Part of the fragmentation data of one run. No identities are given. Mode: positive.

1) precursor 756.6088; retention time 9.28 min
337.2409(0.17)
355.2516(0.08)
360.3503(0.01)
373.2603(0.01)
397.2903(0.02)
416.3096(0.01)
636.5301(0.01)
696.5833(0.37)
714.5970(0.01)
756.6063(1.00)

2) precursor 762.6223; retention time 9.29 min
184.0729(0.17)
343.2566(0.02)
680.6183(1.00)
702.5995(0.06)

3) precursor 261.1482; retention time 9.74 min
98.9749(1.00)
99.9784(0.22)
116.9847(0.11)
140.0007(0.25)
141.0038(0.26)
159.0322(0.21)
159.9999(0.13)
160.0360(0.24)
201.0634(0.15)
242.9718(0.13)

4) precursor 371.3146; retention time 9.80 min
73.0470(0.17)
129.0544(0.29)
147.0646(0.07)
250.9672(0.13)
266.9978(0.75)
268.9802(0.13)
281.0500(0.15)
285.0081(0.27)
355.0690(1.00)
371.3160(0.19)

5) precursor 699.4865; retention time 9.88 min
120.9657(0.01)
253.2531(0.01)
429.2353(0.01)
447.2489(0.01)
579.5341(0.18)
601.5152(0.25)
619.5293(0.01)
697.2457(0.01)
699.4902(1.00)

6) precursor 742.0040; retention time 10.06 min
577.8517(0.29)
601.5154(0.01)
621.7857(0.01)
659.9277(0.13)
681.6965(0.01)
706.6818(0.01)
707.5068(0.02)
723.6910(0.01)
725.5236(0.01)
742.0060(1.00)

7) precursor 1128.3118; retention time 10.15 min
221.0829(0.03)
281.0497(0.03)
295.1025(0.01)
299.0595(0.01)
341.0165(0.02)
355.0690(0.11)
429.0880(0.11)
503.1059(0.04)
1111.2885(0.03)
1128.3154(1.00)

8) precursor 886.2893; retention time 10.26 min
580.8321(0.05)
581.8335(0.60)
582.8381(0.05)
612.8848(0.02)
613.8899(0.27)
614.8945(0.04)
743.4528(0.02)
801.6960(0.01)
813.6858(0.01)
886.2936(1.00)

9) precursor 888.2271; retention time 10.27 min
581.8290(0.01)
582.8351(0.02)
583.8372(0.04)
613.8949(0.01)
614.8977(0.02)
615.9020(0.03)
743.4462(0.06)
828.4329(0.07)
828.6606(0.06)
888.2311(1.00)

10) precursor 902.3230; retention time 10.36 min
596.8568(0.04)
597.8624(0.53)
598.8654(0.04)
612.8859(0.02)
613.8913(0.28)
614.8915(0.02)
902.3254(1.00)

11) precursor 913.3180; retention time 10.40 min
607.8536(0.02)
608.8593(0.28)
609.8658(0.31)
610.8723(0.25)
611.8781(0.16)
612.8836(0.11)
613.8901(0.05)
614.8931(0.01)
910.3789(0.01)
913.3204(1.00)

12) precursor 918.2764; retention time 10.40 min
611.8915(0.03)
612.8849(0.23)
613.8901(1.00)
614.8961(0.26)
615.8937(0.02)
915.3879(0.02)

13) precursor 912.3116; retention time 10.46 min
606.8450(0.02)
607.8522(0.21)
608.8591(0.29)
609.8662(0.25)
610.8719(0.17)
611.8772(0.12)
612.8842(0.07)
613.8895(0.03)
912.3129(1.00)

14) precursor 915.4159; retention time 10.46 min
608.8590(0.01)
609.8656(0.10)
610.8724(0.93)
611.8790(1.00)
612.8848(0.65)
613.8898(0.23)
614.8943(0.03)
912.3832(0.01)

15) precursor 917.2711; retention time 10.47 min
610.8720(0.01)
611.8793(0.14)
612.8850(1.00)
613.8917(0.72)
614.8945(0.09)
914.3903(0.01)

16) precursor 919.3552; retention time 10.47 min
612.8855(0.04)
613.8910(0.37)
614.8947(0.56)
615.8976(0.05)
916.3829(0.01)
919.3450(1.00)

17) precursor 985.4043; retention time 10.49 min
88.0748(0.02)
88.1130(0.10)
613.8889(0.01)
919.2919(0.01)
923.3028(0.04)
925.3168(0.07)
985.4078(1.00)

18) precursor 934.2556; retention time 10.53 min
612.8844(0.05)
613.8909(0.50)
614.8931(0.04)
628.9127(0.09)
629.9194(1.00)
630.9236(0.08)
645.9548(0.02)
922.2994(0.12)
931.3917(0.01)
934.2502(0.56)

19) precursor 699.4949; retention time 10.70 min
71.0849(0.01)
120.9657(0.01)
429.2421(0.01)
429.3108(0.03)
447.2399(0.01)
579.5336(0.19)
601.5151(0.25)
601.5445(0.01)
699.4913(1.00)

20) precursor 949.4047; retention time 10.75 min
612.8826(0.15)
613.8893(0.09)
643.9373(0.03)
644.9407(0.35)
645.9464(0.18)
646.9481(0.01)
949.4007(1.00)

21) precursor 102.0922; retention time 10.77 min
53.0040(0.02)
57.0718(0.04)
58.0671(0.53)
59.8973(0.02)
60.0465(0.79)
60.0830(1.00)
72.0818(0.09)
74.0974(0.29)
102.0905(0.12)

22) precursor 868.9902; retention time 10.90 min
253.2516(0.02)
254.2551(0.02)
579.5329(0.36)
580.5362(0.95)
581.5388(1.00)
866.0199(0.01)

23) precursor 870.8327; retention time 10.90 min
253.2512(0.01)
254.2548(0.01)
579.5304(0.05)
580.5351(0.23)
581.5383(0.47)
582.5421(0.54)
583.5454(0.35)
601.5095(0.01)
868.9522(0.01)
870.8269(1.00)

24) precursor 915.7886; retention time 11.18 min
579.5281(0.05)
607.5616(0.02)
607.5722(0.02)
611.8691(0.01)
612.8854(0.01)
631.5573(0.02)
856.2075(0.01)
915.7773(1.00)

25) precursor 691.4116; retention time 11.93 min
301.1395(0.35)
413.2645(1.00)
691.4133(0.23)

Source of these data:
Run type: standard
Material: lipid standards
Dataset: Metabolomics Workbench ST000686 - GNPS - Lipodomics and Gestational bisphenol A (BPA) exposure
